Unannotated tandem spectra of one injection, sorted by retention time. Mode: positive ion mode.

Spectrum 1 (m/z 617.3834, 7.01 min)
89.062 27
121.068 35
124.082 15
133.088 74
144.079 23
147.082 19
149.099 14
166.093 20
177.115 32
247.211 50
291.236 27
319.229 67
320.232 17
393.977 30
407.211 19
413.983 23
415.982 19
451.241 21
455.991 27
476.000 34
477.998 63
495.264 17
540.015 151
558.025 62
614.370 113
614.871 66
615.374 38
617.379 999

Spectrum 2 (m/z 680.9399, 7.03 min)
85.103 47
89.062 183
121.067 166
124.082 73
133.088 439
144.078 166
147.083 112
149.099 46
165.092 92
166.092 98
177.116 213
188.106 77
210.119 58
221.143 63
247.209 325
248.214 58
291.235 228
292.240 54
337.109 503
338.114 113
365.141 999
366.145 215
407.212 111
451.238 140
452.243 42
495.261 97
677.451 86
678.461 79

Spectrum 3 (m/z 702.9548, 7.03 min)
89.062 359
121.067 217
124.083 159
131.073 87
133.088 999
144.079 451
146.095 135
147.081 126
149.099 106
155.102 103
165.093 182
166.093 288
177.114 369
188.105 179
209.123 101
210.121 122
221.143 257
247.209 673
248.212 132
273.227 86
291.235 553
292.240 98
353.204 151
365.141 591
371.217 119
407.209 298
451.238 284
495.263 256

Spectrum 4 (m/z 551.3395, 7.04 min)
87.047 12
89.063 36
102.070 15
121.067 54
124.079 11
133.087 83
144.079 21
147.083 13
149.097 17
155.102 10
165.094 15
177.115 34
188.104 12
247.209 53
291.235 14
338.115 10
407.208 23
451.236 28
495.264 13
548.330 134
548.831 58
549.330 65
549.658 13
549.830 12
551.338 999

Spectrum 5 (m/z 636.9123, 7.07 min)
89.062 203
102.071 51
121.066 165
124.081 69
133.087 425
144.079 125
147.082 59
149.099 78
165.094 101
166.092 76
177.114 219
188.107 57
221.140 88
247.209 303
248.212 57
291.236 191
319.226 97
337.109 999
338.112 367
339.117 72
341.212 58
353.207 61
407.209 128
451.234 131
495.266 62
633.426 255
634.430 171
635.379 50

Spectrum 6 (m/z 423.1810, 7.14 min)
105.034 28
133.089 20
152.999 18
162.980 17
163.073 18
180.988 13
195.127 20
239.156 13
301.143 317
302.143 43
335.189 17
353.201 72
357.235 14
371.211 66
372.220 36
420.284 272
421.287 70
423.181 999

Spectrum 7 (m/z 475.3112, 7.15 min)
472.302 134
472.801 79
473.349 999
475.309 583

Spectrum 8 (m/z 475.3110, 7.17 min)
89.061 38
133.086 48
177.110 31
472.302 247
472.803 170
473.348 999
475.309 790

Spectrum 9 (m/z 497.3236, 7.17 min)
89.060 29
133.087 86
144.077 32
166.089 17
177.109 19
241.219 31
251.080 15
261.114 15
277.098 25
289.167 10
331.173 10
333.192 21
472.301 19
472.808 10
494.316 129
494.818 141
495.319 70
495.818 20
497.323 999

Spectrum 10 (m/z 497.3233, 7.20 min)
89.061 49
124.079 14
133.088 62
144.074 13
166.091 12
177.116 18
233.074 10
241.218 24
247.198 10
251.079 24
296.191 11
333.186 16
340.215 11
419.222 11
472.807 15
494.313 143
494.817 127
495.314 72
495.817 10
497.323 999

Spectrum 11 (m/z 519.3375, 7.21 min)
133.086 43
516.329 101
516.828 114
517.376 999
519.336 960

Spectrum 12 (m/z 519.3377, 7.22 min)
133.087 65
516.327 150
516.827 125
517.375 784
519.336 999

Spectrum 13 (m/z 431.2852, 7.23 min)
89.060 48
133.087 44
207.057 33
233.070 44
251.082 38
277.098 40
428.274 316
428.778 312
429.321 999
431.281 345

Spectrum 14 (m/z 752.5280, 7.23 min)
749.504 19
752.527 999

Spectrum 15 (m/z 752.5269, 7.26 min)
749.515 15
752.527 999

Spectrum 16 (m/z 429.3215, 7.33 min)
89.061 17
124.083 7
133.086 23
161.135 7
199.151 6
205.091 9
207.055 10
233.069 7
251.080 13
274.181 8
277.101 18
296.196 6
321.128 9
406.262 20
406.769 12
429.322 999

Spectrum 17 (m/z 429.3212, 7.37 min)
89.062 26
117.092 11
124.082 9
133.086 23
145.099 11
157.100 9
161.064 10
189.041 15
207.057 34
233.069 21
251.084 21
274.181 23
275.191 9
277.098 18
321.122 15
365.158 23
406.264 24
427.307 12
429.321 999

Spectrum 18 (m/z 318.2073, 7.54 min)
89.025 41
105.034 108
106.038 132
119.002 49
145.017 102
149.061 472
150.064 488
161.065 112
163.027 232
181.039 127
183.082 70
189.044 128
205.091 138
207.053 302
225.067 115
227.103 192
231.056 55
233.069 198
251.082 375
252.169 60
277.098 251
296.195 110
296.695 56
303.110 59
318.208 999

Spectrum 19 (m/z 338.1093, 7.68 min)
249.115 210
251.082 189
338.111 999

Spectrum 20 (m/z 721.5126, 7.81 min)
126.055 17
144.067 21
337.106 29
718.412 14
718.460 17
719.445 31
721.512 999

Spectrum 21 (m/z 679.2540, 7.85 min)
337.106 445
338.111 111
365.137 999
366.142 209
367.143 41
677.485 883

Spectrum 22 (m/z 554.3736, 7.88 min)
117.091 22
455.374 19
551.367 44
551.866 28
552.366 26
554.375 999

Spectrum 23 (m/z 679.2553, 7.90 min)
337.107 556
338.108 118
365.138 999
366.141 251
677.484 750

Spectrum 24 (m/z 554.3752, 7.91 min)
551.290 19
551.372 54
551.856 29
552.351 21
554.374 999

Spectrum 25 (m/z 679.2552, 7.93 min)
337.106 447
338.110 88
365.138 999
366.140 203
367.143 33
677.483 349

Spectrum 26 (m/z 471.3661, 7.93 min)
149.059 41
213.082 33
261.115 58
437.347 85
453.340 39
454.357 45
455.353 42
471.366 999

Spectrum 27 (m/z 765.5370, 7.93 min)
337.105 80
338.104 18
365.139 12
449.302 217
450.311 59
451.271 178
452.273 60
762.518 11
763.498 17
765.538 999

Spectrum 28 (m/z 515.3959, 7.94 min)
149.055 50
398.293 39
515.392 999

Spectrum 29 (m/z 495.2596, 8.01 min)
133.086 45
383.135 109
384.141 37
439.129 42
439.198 279
440.192 81
493.331 999
495.258 916

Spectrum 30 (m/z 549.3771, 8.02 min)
233.083 51
337.104 316
338.114 50
546.408 899
547.370 125
547.411 236
549.378 999

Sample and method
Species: Homo sapiens
Mass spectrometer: maXis
Study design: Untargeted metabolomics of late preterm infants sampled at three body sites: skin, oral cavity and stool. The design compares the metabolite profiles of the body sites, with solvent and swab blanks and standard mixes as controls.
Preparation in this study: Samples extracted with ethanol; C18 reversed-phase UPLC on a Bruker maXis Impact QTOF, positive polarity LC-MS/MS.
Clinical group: healthy late preterm infant
Material: skin swab
Method: C18 RP-UPLC maXis Impact positive mode
MassIVE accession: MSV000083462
